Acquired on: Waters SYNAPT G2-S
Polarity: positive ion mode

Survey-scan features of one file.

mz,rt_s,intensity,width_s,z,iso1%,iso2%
173.097,262,7.7e2,16,-,-,-
169.100,262,6.9e2,13,-,-,-
151.111,262,6.9e2,28,-,-,-
128.062,262,6.3e2,36,-,-,-
171.118,262,6.2e2,25,-,-,-
207.138,262,5.6e2,33,-,-,-
237.148,262,5.3e2,23,-,-,-
110.976,262,4.6e2,36,-,-,-
124.086,262,4.6e2,44,-,-,-
203.143,262,3.9e2,96,-,-,-
280.095,262,3.8e2,31,-,-,-
217.122,262,3.7e2,79,-,-,-
154.967,262,3.6e2,56,-,-,-
145.065,262,3.5e2,35,-,-,-
405.118,262,2.8e2,33,-,-,-
245.081,262,2.8e2,35,-,-,-
113.939,262,2.6e2,31,-,-,-
409.182,267,1.2e3,21,-,-,-
149.132,267,1.2e3,13,-,-,-
253.142,267,9.6e2,23,-,-,-
469.204,267,5.3e2,20,-,-,-
110.009,267,4.7e2,252,-,-,-
177.956,267,3.0e2,56,-,-,-
167.917,270,8.5e2,124,-,-,-
282.221,270,3.9e2,92,-,-,-
222.959,270,3.1e2,15,-,-,-
235.132,275,9.6e2,31,-,-,-
156.042,275,4.5e2,48,-,-,-
179.064,275,4.1e2,20,-,-,-
193.132,275,3.7e2,31,-,-,-
467.185,275,2.3e2,20,-,-,-
291.119,278,1.0e3,20,-,-,-
223.134,278,5.7e2,16,-,-,-
192.949,278,5.1e2,127,-,-,-
116.951,278,3.1e2,60,-,-,-
153.068,278,3.0e2,31,-,-,-
213.923,278,2.8e2,67,-,-,-
153.055,278,1.5e2,20,-,-,-
282.906,282,2.2e2,24,-,-,-
158.962,286,9.7e2,241,-,-,-
